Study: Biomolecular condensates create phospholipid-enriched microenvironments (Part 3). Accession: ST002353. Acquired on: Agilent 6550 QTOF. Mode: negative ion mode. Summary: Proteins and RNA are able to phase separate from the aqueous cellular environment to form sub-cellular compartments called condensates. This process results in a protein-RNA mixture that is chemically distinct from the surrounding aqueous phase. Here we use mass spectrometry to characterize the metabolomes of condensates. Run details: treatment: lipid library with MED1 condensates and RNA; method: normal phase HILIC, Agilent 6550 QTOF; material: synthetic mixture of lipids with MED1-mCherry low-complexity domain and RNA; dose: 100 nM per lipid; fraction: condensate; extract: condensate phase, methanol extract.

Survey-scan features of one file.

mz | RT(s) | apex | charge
373.009 | 551 | 7.1e4 | 1
172.958 | 552 | 1.9e5 | -
293.089 | 552 | 8.1e4 | -
336.050 | 552 | 6.1e4 | -
277.181 | 552 | 4.5e4 | -
176.908 | 552 | 4.4e4 | -
291.084 | 553 | 4.2e6 | -
232.925 | 553 | 5.6e5 | -
319.115 | 553 | 5.1e5 | 1
309.171 | 553 | 4.2e5 | 1
310.902 | 553 | 2.1e5 | -
293.176 | 553 | 1.4e5 | 1
246.940 | 553 | 1.1e5 | -
233.925 | 553 | 9.2e4 | -
241.145 | 553 | 8.9e4 | -
170.082 | 553 | 8.7e4 | -
323.187 | 553 | 6.6e4 | 1
243.087 | 553 | 6.4e4 | 1
336.898 | 553 | 4.2e4 | 1
311.902 | 553 | 4.2e4 | -
483.135 | 553 | 3.9e4 | 1
292.892 | 554 | 2.6e5 | -
155.002 | 554 | 2.1e5 | -
116.928 | 554 | 1.0e5 | -
234.922 | 554 | 8.3e4 | -
157.062 | 554 | 8.2e4 | -
370.869 | 554 | 6.1e4 | 1
293.891 | 554 | 5.4e4 | -
294.890 | 554 | 4.6e4 | -
330.094 | 555 | 1.1e5 | 1
162.077 | 556 | 7.9e4 | -
403.022 | 558 | 1.7e5 | -
351.998 | 558 | 6.4e4 | -
327.080 | 559 | 1.1e5 | -
289.115 | 559 | 5.5e4 | -
100.934 | 559 | 4.4e4 | -
403.066 | 561 | 6.3e5 | 1
383.076 | 561 | 1.9e5 | 1
305.101 | 562 | 2.2e7 | -
405.025 | 562 | 3.1e5 | 1
